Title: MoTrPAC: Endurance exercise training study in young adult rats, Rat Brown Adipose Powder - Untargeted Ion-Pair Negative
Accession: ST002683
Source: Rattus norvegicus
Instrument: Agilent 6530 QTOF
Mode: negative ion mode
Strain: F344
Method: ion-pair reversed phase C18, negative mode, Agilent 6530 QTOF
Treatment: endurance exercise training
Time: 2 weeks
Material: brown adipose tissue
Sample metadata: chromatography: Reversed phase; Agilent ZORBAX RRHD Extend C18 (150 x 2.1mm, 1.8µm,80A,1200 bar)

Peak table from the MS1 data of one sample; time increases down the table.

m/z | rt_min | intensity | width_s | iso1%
621.010 | 13.85 | 2.4e3 | 11 | -
549.003 | 13.85 | 2.1e3 | 8 | -
496.304 | 13.87 | 6.0e3 | 5 | 40
1123.001 | 13.88 | 3.5e3 | 31 | -
514.360 | 13.88 | 3.0e3 | 4 | -
800.048 | 13.88 | 2.5e3 | 16 | -
720.045 | 13.88 | 2.4e3 | 14 | -
492.256 | 13.90 | 3.3e3 | 4 | -
538.280 | 13.92 | 3.6e3 | 4 | -
611.013 | 13.92 | 2.2e3 | 7 | -
562.278 | 13.93 | 5.7e3 | 5 | -
426.260 | 13.93 | 2.8e3 | 6 | -
1119.049 | 13.93 | 2.0e3 | 14 | -
280.159 | 13.95 | 3.5e3 | 40 | -
473.220 | 13.95 | 3.4e3 | 17 | -
498.289 | 13.97 | 7.0e3 | 5 | -
1085.060 | 13.97 | 2.6e3 | 10 | -
1121.055 | 13.97 | 2.4e3 | 14 | -
1170.059 | 13.97 | 2.3e3 | 6 | -
1137.050 | 13.97 | 2.3e3 | 13 | 67
1111.045 | 13.97 | 2.2e3 | 14 | -
1167.058 | 13.97 | 2.2e3 | 16 | -
1011.045 | 13.97 | 2.1e3 | 6 | -
830.144 | 13.97 | 2.0e3 | 4 | -
411.249 | 13.98 | 9.9e3 | 4 | -
953.045 | 13.98 | 4.4e3 | 62 | -
1181.053 | 13.98 | 2.4e3 | 11 | -
1083.050 | 13.98 | 2.1e3 | 17 | -
710.029 | 13.98 | 2.1e3 | 8 | -
920.240 | 14.00 | 6.3e3 | 5 | 49
942.221 | 14.00 | 3.5e3 | 4 | -
484.275 | 14.00 | 3.2e3 | 17 | -
1117.049 | 14.00 | 2.7e3 | 15 | -
401.337 | 14.00 | 2.6e3 | 4 | -
1125.051 | 14.00 | 2.4e3 | 13 | -
1197.061 | 14.00 | 2.4e3 | 9 | -
1101.053 | 14.00 | 2.3e3 | 11 | -
1185.055 | 14.00 | 2.3e3 | 12 | -
1077.053 | 14.00 | 2.1e3 | 11 | -
1109.049 | 14.00 | 2.1e3 | 7 | -
996.739 | 14.02 | 1.0e4 | 14 | -
1081.716 | 14.02 | 9.1e3 | 14 | -
472.257 | 14.02 | 3.2e3 | 19 | -
572.309 | 14.02 | 2.8e3 | 13 | -
1161.058 | 14.02 | 2.8e3 | 13 | -
1141.057 | 14.02 | 2.7e3 | 9 | -
1111.056 | 14.02 | 2.6e3 | 13 | -
1149.052 | 14.02 | 2.5e3 | 9 | -
1191.062 | 14.02 | 2.5e3 | 11 | -
1165.058 | 14.02 | 2.4e3 | 16 | -
1159.055 | 14.02 | 2.4e3 | 7 | -
1173.057 | 14.02 | 2.3e3 | 18 | -
1089.037 | 14.02 | 2.3e3 | 8 | -
1171.060 | 14.02 | 2.3e3 | 12 | -
1193.061 | 14.02 | 2.3e3 | 12 | -
1059.046 | 14.02 | 2.2e3 | 10 | -
1131.050 | 14.02 | 2.2e3 | 14 | -
1143.055 | 14.02 | 2.1e3 | 11 | -
1069.044 | 14.02 | 2.1e3 | 10 | -
1041.048 | 14.02 | 2.0e3 | 10 | -
132.919 | 14.07 | 4.4e3 | 43 | -
910.980 | 14.07 | 2.3e3 | 6 | -
115.916 | 14.10 | 2.7e3 | 24 | -
970.011 | 14.10 | 2.2e3 | 7 | -
512.260 | 14.12 | 6.2e3 | 5 | -
1164.993 | 14.12 | 3.8e3 | 18 | -
1054.991 | 14.12 | 3.2e3 | 23 | -
391.269 | 14.12 | 2.4e3 | 10 | -
132.917 | 14.13 | 3.6e3 | 8 | -
1129.015 | 14.13 | 3.1e3 | 7 | -
1084.993 | 14.13 | 3.0e3 | 32 | -
1012.985 | 14.13 | 2.8e3 | 31 | -
263.118 | 14.13 | 2.6e3 | 6 | -
1022.992 | 14.13 | 2.4e3 | 27 | -
1014.990 | 14.13 | 2.3e3 | 35 | -
1160.017 | 14.13 | 2.3e3 | 8 | -
494.278 | 14.13 | 2.2e3 | 7 | -
956.983 | 14.13 | 2.1e3 | 23 | -
1115.006 | 14.15 | 2.8e3 | 7 | -
1073.003 | 14.15 | 2.8e3 | 8 | -
1040.994 | 14.15 | 2.8e3 | 7 | -
1132.020 | 14.15 | 2.5e3 | 9 | -
130.939 | 14.17 | 1.0e4 | 43 | -
868.020 | 14.17 | 4.2e3 | 18 | -
1038.988 | 14.17 | 4.0e3 | 23 | -
1118.996 | 14.17 | 3.8e3 | 27 | -
1168.994 | 14.17 | 3.7e3 | 24 | -
1142.999 | 14.17 | 3.6e3 | 29 | -
1186.997 | 14.17 | 3.5e3 | 30 | -
1175.005 | 14.17 | 3.4e3 | 29 | -
1131.001 | 14.17 | 3.3e3 | 26 | -
1181.002 | 14.17 | 3.2e3 | 34 | -
1194.999 | 14.17 | 3.1e3 | 24 | -
1096.996 | 14.17 | 2.9e3 | 31 | -
1058.990 | 14.17 | 2.7e3 | 24 | -
295.125 | 14.17 | 2.3e3 | 8 | -
954.992 | 14.17 | 2.2e3 | 24 | -
932.983 | 14.17 | 2.1e3 | 33 | -
987.001 | 14.17 | 2.0e3 | 9 | -
1081.666 | 14.18 | 9.5e3 | 17 | -
1183.000 | 14.18 | 3.8e3 | 20 | -
1153.001 | 14.18 | 3.7e3 | 27 | -
1132.991 | 14.18 | 3.6e3 | 22 | -
983.966 | 14.18 | 3.6e3 | 19 | -
1144.997 | 14.18 | 3.5e3 | 28 | -
1177.005 | 14.18 | 3.4e3 | 24 | -
1154.997 | 14.18 | 3.4e3 | 29 | -
1166.997 | 14.18 | 3.4e3 | 29 | -
1108.994 | 14.18 | 3.3e3 | 5 | -
1114.991 | 14.18 | 3.3e3 | 29 | -
1112.994 | 14.18 | 3.3e3 | 28 | -
1173.000 | 14.18 | 3.1e3 | 28 | -
1070.990 | 14.18 | 3.1e3 | 24 | -
1188.999 | 14.18 | 3.0e3 | 29 | -
1070.000 | 14.18 | 2.8e3 | 8 | -
1056.983 | 14.18 | 2.8e3 | 8 | -
1030.012 | 14.18 | 2.7e3 | 13 | -
1076.999 | 14.18 | 2.7e3 | 15 | -
1008.990 | 14.18 | 2.7e3 | 27 | -
1050.992 | 14.18 | 2.7e3 | 32 | -
472.242 | 14.18 | 2.6e3 | 12 | -
990.988 | 14.18 | 2.6e3 | 27 | -
1044.987 | 14.18 | 2.5e3 | 19 | -
1018.985 | 14.18 | 2.5e3 | 29 | -
910.968 | 14.18 | 2.4e3 | 23 | -
1015.002 | 14.18 | 2.2e3 | 11 | -
994.003 | 14.18 | 2.2e3 | 5 | -
1016.251 | 14.20 | 7.6e3 | 6 | 47
231.933 | 14.20 | 6.3e3 | 30 | -
1140.994 | 14.20 | 3.7e3 | 29 | -
1104.994 | 14.20 | 3.6e3 | 24 | -
1192.996 | 14.20 | 3.4e3 | 23 | -
1092.993 | 14.20 | 3.4e3 | 29 | -
1134.994 | 14.20 | 3.2e3 | 16 | -
1130.011 | 14.20 | 3.2e3 | 34 | -
1060.992 | 14.20 | 3.0e3 | 31 | -
1064.987 | 14.20 | 3.0e3 | 28 | -
1036.995 | 14.20 | 2.8e3 | 19 | -
994.988 | 14.20 | 2.2e3 | 30 | -
988.988 | 14.20 | 2.1e3 | 14 | -
498.269 | 14.20 | 2.0e3 | 9 | -
1166.638 | 14.22 | 8.2e3 | 17 | -
694.923 | 14.22 | 3.9e3 | 4 | -
1046.987 | 14.22 | 3.8e3 | 26 | -
283.124 | 14.22 | 3.6e3 | 8 | -
1098.995 | 14.22 | 3.4e3 | 30 | -
1124.994 | 14.22 | 3.2e3 | 29 | -
1185.000 | 14.22 | 3.2e3 | 30 | -
1162.991 | 14.22 | 3.2e3 | 8 | -
1150.997 | 14.22 | 3.2e3 | 22 | -
1102.994 | 14.22 | 3.2e3 | 31 | -
1120.997 | 14.22 | 3.1e3 | 28 | -
1110.997 | 14.22 | 3.1e3 | 26 | -
1074.992 | 14.22 | 3.0e3 | 30 | -
1082.990 | 14.22 | 2.9e3 | 25 | -
1028.992 | 14.22 | 2.9e3 | 31 | 96
1016.992 | 14.22 | 2.8e3 | 29 | -
1032.989 | 14.22 | 2.7e3 | 28 | -
468.263 | 14.22 | 2.6e3 | 29 | 39
1024.991 | 14.22 | 2.5e3 | 34 | -
992.986 | 14.22 | 2.4e3 | 21 | -
968.003 | 14.22 | 2.2e3 | 14 | -
402.281 | 14.22 | 2.1e3 | 40 | -
756.193 | 14.22 | 2.1e3 | 4 | -
1163.000 | 14.23 | 3.6e3 | 27 | -
1088.987 | 14.23 | 3.6e3 | 30 | -
1179.000 | 14.23 | 3.3e3 | 29 | -
1128.994 | 14.23 | 3.3e3 | 28 | -
1156.995 | 14.23 | 3.2e3 | 30 | -
980.986 | 14.23 | 3.2e3 | 39 | -
1019.997 | 14.23 | 3.0e3 | 37 | 85
586.250 | 14.23 | 3.0e3 | 5 | -
1066.997 | 14.23 | 2.9e3 | 10 | -
467.264 | 14.23 | 2.9e3 | 14 | -
998.986 | 14.23 | 2.7e3 | 30 | -
950.984 | 14.23 | 2.2e3 | 27 | -
280.145 | 14.25 | 3.9e3 | 17 | -
583.255 | 14.25 | 3.4e3 | 5 | -
1158.999 | 14.25 | 3.4e3 | 30 | 90
1106.994 | 14.25 | 3.3e3 | 29 | -
1116.995 | 14.25 | 3.3e3 | 27 | -
1086.993 | 14.25 | 3.2e3 | 27 | -
1126.997 | 14.25 | 3.1e3 | 35 | -
1086.004 | 14.25 | 3.1e3 | 38 | -
1146.995 | 14.25 | 3.1e3 | 30 | -
1078.994 | 14.25 | 3.1e3 | 26 | -
415.333 | 14.25 | 2.9e3 | 9 | -
1100.996 | 14.25 | 2.9e3 | 26 | -
1072.992 | 14.25 | 2.9e3 | 24 | -
1042.992 | 14.25 | 2.8e3 | 23 | -
1011.999 | 14.25 | 2.8e3 | 28 | -
1004.989 | 14.25 | 2.7e3 | 34 | -
1000.987 | 14.25 | 2.6e3 | 23 | -
1007.003 | 14.25 | 2.5e3 | 14 | -
1148.995 | 14.27 | 3.4e3 | 26 | -
1120.002 | 14.27 | 3.1e3 | 38 | -
1052.001 | 14.27 | 3.0e3 | 38 | 92
1084.006 | 14.27 | 2.9e3 | 39 | -
1168.013 | 14.27 | 2.9e3 | 28 | -
1031.998 | 14.27 | 2.8e3 | 10 | -
1010.990 | 14.27 | 2.6e3 | 19 | -
1004.976 | 14.27 | 2.5e3 | 12 | -
1002.993 | 14.27 | 2.2e3 | 36 | -
927.992 | 14.27 | 2.1e3 | 35 | -
572.287 | 14.28 | 5.9e3 | 27 | -
484.254 | 14.28 | 4.6e3 | 26 | -
1108.989 | 14.28 | 3.3e3 | 20 | -
1146.021 | 14.28 | 3.3e3 | 31 | -
1056.996 | 14.28 | 3.0e3 | 20 | -
1014.233 | 14.28 | 2.9e3 | 7 | 54
989.993 | 14.28 | 2.9e3 | 12 | -
1142.009 | 14.28 | 2.9e3 | 40 | -
1094.994 | 14.28 | 2.8e3 | 22 | -
1136.010 | 14.28 | 2.8e3 | 12 | -
1027.997 | 14.28 | 2.8e3 | 29 | -
1066.989 | 14.28 | 2.7e3 | 31 | -
974.986 | 14.28 | 2.1e3 | 18 | -
946.992 | 14.28 | 2.0e3 | 22 | -
992.253 | 14.30 | 8.6e3 | 7 | 42
434.267 | 14.30 | 5.0e3 | 6 | 43
1090.995 | 14.30 | 3.7e3 | 30 | 89
1160.996 | 14.30 | 3.7e3 | 27 | 88
1146.005 | 14.30 | 3.6e3 | 19 | -
1196.010 | 14.30 | 3.3e3 | 35 | 106
1190.010 | 14.30 | 3.3e3 | 40 | -
1137.000 | 14.30 | 3.1e3 | 27 | 103
1164.010 | 14.30 | 3.0e3 | 38 | -
1132.019 | 14.30 | 3.0e3 | 8 | -
1188.009 | 14.30 | 2.9e3 | 35 | -
1066.004 | 14.30 | 2.9e3 | 40 | -
986.002 | 14.30 | 2.9e3 | 39 | -
1039.994 | 14.30 | 2.9e3 | 36 | -
1182.013 | 14.30 | 2.8e3 | 42 | -
984.984 | 14.30 | 2.7e3 | 36 | -
516.232 | 14.30 | 2.5e3 | 5 | -
918.980 | 14.30 | 2.3e3 | 11 | -
946.213 | 14.30 | 2.2e3 | 14 | -
316.908 | 14.32 | 5.5e3 | 25 | -
952.994 | 14.32 | 5.0e3 | 18 | 56
1112.007 | 14.32 | 3.7e3 | 34 | -
1170.999 | 14.32 | 3.5e3 | 25 | 83
1138.996 | 14.32 | 3.5e3 | 27 | 95
1126.002 | 14.32 | 3.1e3 | 23 | -
1180.009 | 14.32 | 3.0e3 | 15 | -
1076.988 | 14.32 | 2.9e3 | 31 | -
1068.994 | 14.32 | 2.9e3 | 28 | 105
995.990 | 14.32 | 2.8e3 | 35 | 96
1048.997 | 14.32 | 2.8e3 | 25 | 100
1022.001 | 14.32 | 2.8e3 | 36 | -
1116.009 | 14.32 | 2.7e3 | 14 | -
1034.994 | 14.32 | 2.6e3 | 28 | -
957.998 | 14.32 | 2.5e3 | 36 | -
978.000 | 14.32 | 2.4e3 | 15 | -
972.001 | 14.32 | 2.3e3 | 33 | 96
541.371 | 14.32 | 2.2e3 | 4 | -
926.978 | 14.32 | 2.0e3 | 23 | -
527.291 | 14.33 | 7.1e3 | 5 | 46
266.200 | 14.33 | 4.3e3 | 5 | -
1126.012 | 14.33 | 3.8e3 | 20 | -
1154.008 | 14.33 | 3.4e3 | 38 | -
1054.004 | 14.33 | 3.3e3 | 35 | -
1178.008 | 14.33 | 3.3e3 | 32 | -
1124.003 | 14.33 | 3.1e3 | 37 | -
1072.005 | 14.33 | 3.1e3 | 36 | -
1186.012 | 14.33 | 3.1e3 | 38 | -
329.192 | 14.33 | 2.9e3 | 6 | -
1064.005 | 14.33 | 2.8e3 | 24 | -
937.991 | 14.33 | 2.6e3 | 33 | -
1030.993 | 14.33 | 2.5e3 | 27 | -
947.999 | 14.33 | 2.4e3 | 36 | -
970.991 | 14.33 | 2.2e3 | 33 | -
1006.991 | 14.33 | 2.1e3 | 28 | -
972.229 | 14.35 | 8.3e3 | 7 | 50
1037.983 | 14.35 | 5.1e3 | 30 | -
1158.005 | 14.35 | 3.6e3 | 31 | -
1152.005 | 14.35 | 3.5e3 | 30 | -
1104.006 | 14.35 | 3.4e3 | 34 | -
1166.007 | 14.35 | 3.4e3 | 28 | -
1094.007 | 14.35 | 3.3e3 | 37 | -
1176.010 | 14.35 | 3.2e3 | 35 | -
1114.007 | 14.35 | 3.2e3 | 40 | -
1102.004 | 14.35 | 3.2e3 | 39 | -
1118.007 | 14.35 | 3.0e3 | 36 | -
1032.004 | 14.35 | 2.9e3 | 25 | -
975.995 | 14.35 | 2.9e3 | 32 | -
1040.005 | 14.35 | 2.8e3 | 20 | -
1062.988 | 14.35 | 2.8e3 | 32 | -
1026.988 | 14.35 | 2.4e3 | 23 | -
966.987 | 14.35 | 2.4e3 | 26 | -
964.983 | 14.35 | 2.2e3 | 24 | -
590.283 | 14.35 | 2.0e3 | 4 | -
744.920 | 14.37 | 4.1e3 | 4 | -
1134.015 | 14.37 | 3.3e3 | 14 | -
1046.000 | 14.37 | 3.2e3 | 36 | -
1191.001 | 14.37 | 3.2e3 | 33 | 98
1080.004 | 14.37 | 3.1e3 | 35 | -
1041.999 | 14.37 | 3.1e3 | 39 | -
1007.998 | 14.37 | 3.1e3 | 36 | -
1136.001 | 14.37 | 3.1e3 | 11 | -
1098.005 | 14.37 | 3.0e3 | 30 | -
981.988 | 14.37 | 2.9e3 | 32 | -
1170.010 | 14.37 | 2.9e3 | 40 | -
1075.997 | 14.37 | 2.8e3 | 13 | -
991.998 | 14.37 | 2.8e3 | 30 | -
1088.005 | 14.37 | 2.8e3 | 37 | -
538.274 | 14.37 | 2.6e3 | 9 | -
1018.003 | 14.37 | 2.5e3 | 38 | 90
605.031 | 14.38 | 4.8e3 | 5 | -
435.085 | 14.38 | 4.0e3 | 5 | -
1110.008 | 14.38 | 3.4e3 | 39 | -
1003.994 | 14.38 | 3.1e3 | 31 | -
690.006 | 14.38 | 3.0e3 | 7 | -
1106.006 | 14.38 | 2.8e3 | 38 | -
1198.017 | 14.38 | 2.8e3 | 35 | -
1058.001 | 14.38 | 2.8e3 | 38 | -
560.257 | 14.38 | 2.7e3 | 8 | -
538.280 | 14.38 | 2.3e3 | 6 | -
949.991 | 14.38 | 2.1e3 | 37 | -
939.996 | 14.38 | 2.1e3 | 17 | -
915.994 | 14.38 | 2.1e3 | 26 | -
350.111 | 14.40 | 1.0e4 | 4 | -
520.059 | 14.40 | 4.1e3 | 5 | -
1018.271 | 14.40 | 3.7e3 | 7 | 42
1194.011 | 14.40 | 3.2e3 | 38 | -
1090.004 | 14.40 | 3.1e3 | 37 | -
1198.001 | 14.40 | 3.1e3 | 9 | -
1148.009 | 14.40 | 3.1e3 | 35 | -
1174.010 | 14.40 | 2.9e3 | 38 | -
1036.003 | 14.40 | 2.6e3 | 26 | -
573.288 | 14.40 | 2.6e3 | 14 | -
859.974 | 14.40 | 2.3e3 | 13 | -
959.994 | 14.40 | 2.2e3 | 36 | -
943.993 | 14.40 | 2.0e3 | 27 | -
389.293 | 14.42 | 6.2e3 | 40 | -
563.337 | 14.42 | 4.2e3 | 9 | 36
280.150 | 14.42 | 3.3e3 | 8 | -
1122.008 | 14.42 | 3.3e3 | 36 | -
1108.006 | 14.42 | 3.2e3 | 40 | -
1156.010 | 14.42 | 3.2e3 | 25 | -
1128.008 | 14.42 | 3.2e3 | 41 | -
1034.000 | 14.42 | 3.1e3 | 36 | -
1025.998 | 14.42 | 3.0e3 | 32 | -
892.971 | 14.42 | 3.0e3 | 10 | -
1044.001 | 14.42 | 3.0e3 | 37 | -
1136.009 | 14.42 | 3.0e3 | 22 | -
1062.004 | 14.42 | 3.0e3 | 24 | -
1074.004 | 14.42 | 3.0e3 | 42 | -
1082.000 | 14.42 | 2.9e3 | 18 | -
993.992 | 14.42 | 2.7e3 | 17 | -
1001.998 | 14.42 | 2.6e3 | 35 | -
1014.001 | 14.42 | 2.5e3 | 36 | -
963.993 | 14.42 | 2.4e3 | 28 | -
1163.007 | 14.42 | 2.3e3 | 11 | -
1071.001 | 14.42 | 2.3e3 | 14 | -
978.988 | 14.42 | 2.2e3 | 22 | -
931.991 | 14.42 | 2.1e3 | 24 | -
945.993 | 14.42 | 2.1e3 | 38 | -
556.260 | 14.42 | 2.1e3 | 30 | -
979.982 | 14.43 | 6.8e3 | 40 | -
566.289 | 14.43 | 6.1e3 | 5 | -
440.142 | 14.43 | 4.1e3 | 5 | -
1144.009 | 14.43 | 3.9e3 | 35 | -
567.295 | 14.43 | 3.8e3 | 5 | -
983.977 | 14.43 | 3.7e3 | 37 | -
1078.005 | 14.43 | 3.6e3 | 35 | -
1060.002 | 14.43 | 3.1e3 | 36 | -
1056.001 | 14.43 | 3.1e3 | 36 | -
1005.998 | 14.43 | 2.8e3 | 33 | -
1082.008 | 14.43 | 2.8e3 | 43 | -
951.992 | 14.43 | 2.7e3 | 27 | -
969.998 | 14.43 | 2.6e3 | 34 | -
961.995 | 14.43 | 2.5e3 | 29 | -
973.994 | 14.43 | 2.3e3 | 33 | -
978.972 | 14.43 | 2.2e3 | 11 | -
933.996 | 14.43 | 2.0e3 | 22 | -
919.991 | 14.43 | 2.0e3 | 32 | 76
354.211 | 14.45 | 7.1e3 | 7 | -
520.267 | 14.45 | 6.5e3 | 5 | 24
544.259 | 14.45 | 4.6e3 | 38 | -
309.141 | 14.45 | 3.8e3 | 13 | -
970.217 | 14.45 | 3.7e3 | 8 | 44
1158.015 | 14.45 | 3.2e3 | 23 | -
1068.008 | 14.45 | 3.1e3 | 35 | -
1184.011 | 14.45 | 3.0e3 | 34 | -
1023.999 | 14.45 | 2.8e3 | 41 | -
1010.000 | 14.45 | 2.7e3 | 39 | -
1132.004 | 14.45 | 2.7e3 | 26 | -
1165.001 | 14.45 | 2.6e3 | 11 | -
585.324 | 14.45 | 2.2e3 | 18 | -
891.964 | 14.47 | 8.7e3 | 11 | -
503.360 | 14.47 | 8.6e3 | 5 | -
787.218 | 14.47 | 7.4e3 | 7 | 49
976.940 | 14.47 | 7.4e3 | 7 | -
702.245 | 14.47 | 6.5e3 | 7 | 37
872.194 | 14.47 | 6.3e3 | 8 | 41
1061.911 | 14.47 | 6.0e3 | 11 | -
617.270 | 14.47 | 5.6e3 | 7 | -
595.289 | 14.47 | 5.5e3 | 6 | 32
957.167 | 14.47 | 5.2e3 | 7 | 43
1042.140 | 14.47 | 4.9e3 | 7 | 49
